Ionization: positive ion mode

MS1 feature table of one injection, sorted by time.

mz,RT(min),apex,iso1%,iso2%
126.971,17.89,2.8e1,-,-
153.985,17.89,2.8e1,-,-
109.024,17.90,1.7e1,-,-
112.962,17.91,3.7e1,-,-
320.885,17.91,3.2e1,-,-
180.991,17.91,1.7e1,-,-
129.957,17.93,2.2e1,-,-
163.998,17.93,2.0e1,-,-
185.987,17.94,5.3e1,-,-
421.800,17.94,1.8e1,-,-
127.459,17.94,1.3e1,-,-
148.470,17.94,1.1e1,-,-
110.522,17.95,3.7e1,-,-
512.826,17.95,2.7e1,-,-
406.801,17.95,2.4e1,-,-
176.978,17.96,1.9e1,-,-
217.865,17.96,1.2e1,-,-
114.971,17.97,5.5e1,-,-
183.993,17.97,2.7e1,-,-
271.899,17.97,2.1e1,-,-
185.990,17.98,5.0e1,-,-
263.870,17.98,4.5e1,-,-
262.867,17.98,3.5e1,-,-
156.972,17.98,3.1e1,-,-
375.805,17.98,1.4e1,-,-
134.481,17.98,1.1e1,-,-
364.798,17.98,1.0e1,-,-
510.826,17.98,1.0e1,-,-
275.893,17.99,5.8e1,-,-
171.996,17.99,4.7e1,-,-
260.882,17.99,3.1e1,-,-
512.831,17.99,3.1e1,-,-
256.896,17.99,2.8e1,-,-
153.951,17.99,1.0e1,-,-
259.893,17.99,5.5e1,-,-
125.970,17.99,1.6e1,-,-
481.735,17.99,1.5e1,-,-
206.439,18.00,1.1e1,-,-
156.004,18.01,2.8e1,-,-
111.524,18.01,1.3e1,-,-
306.902,18.01,1.1e1,-,-
184.988,18.02,2.3e1,-,-
158.005,18.02,1.4e1,-,-
291.874,18.02,1.1e1,-,-
117.940,18.03,2.6e1,-,-
361.804,18.04,2.4e1,-,-
597.649,18.04,2.2e1,-,-
136.463,18.04,1.9e1,-,-
404.813,18.05,1.3e1,-,-
218.876,18.05,1.1e1,-,-
112.957,18.06,3.1e1,-,-
126.968,18.06,1.7e1,-,-
494.826,18.06,1.5e1,-,-
102.015,18.06,1.3e1,-,-
160.977,18.07,1.6e1,-,-
295.891,18.07,1.5e1,-,-
264.877,18.07,1.3e1,-,-
414.761,18.07,1.1e1,-,-
185.989,18.08,5.0e1,-,-
217.862,18.08,1.4e1,-,-
270.891,18.08,1.3e1,-,-
138.991,18.08,1.2e1,-,-
480.718,18.09,3.8e1,-,-
115.973,18.09,3.7e1,-,-
305.890,18.10,2.1e1,-,-
146.976,18.10,1.8e1,-,-
238.377,18.10,1.4e1,-,-
259.896,18.11,4.0e1,-,-
112.962,18.11,3.2e1,-,-
244.871,18.11,3.0e1,-,-
481.724,18.12,1.5e1,-,-
145.933,18.13,2.7e1,-,-
318.804,18.14,3.5e1,-,-
509.725,18.14,2.7e1,-,-
147.973,18.14,2.2e1,-,-
184.990,18.15,1.8e1,-,-
303.893,18.16,3.8e1,-,-
275.894,18.18,2.0e1,-,-
145.941,18.20,2.8e1,-,-
140.999,18.20,1.5e1,-,-
241.896,18.21,2.2e1,-,-
480.731,18.21,2.0e1,-,-
126.970,18.21,1.5e1,-,-
118.954,18.21,1.2e1,-,-
137.970,18.21,1.2e1,-,-
117.970,18.21,9.9e0,-,-
304.901,18.23,2.2e1,-,-
184.993,18.23,1.1e1,-,-
512.823,18.23,1.1e1,-,-
171.999,18.24,1.6e1,-,-
276.901,18.25,2.3e1,-,-
112.961,18.25,1.7e1,-,-
156.012,18.25,1.4e1,-,-
112.017,18.28,1.2e1,-,-
186.965,18.30,4.3e1,-,-
263.873,18.30,2.8e1,-,-
135.946,18.30,1.1e1,-,-
244.879,18.31,1.5e1,-,-
102.093,18.31,1.4e1,-,-
193.927,18.31,1.1e1,-,-
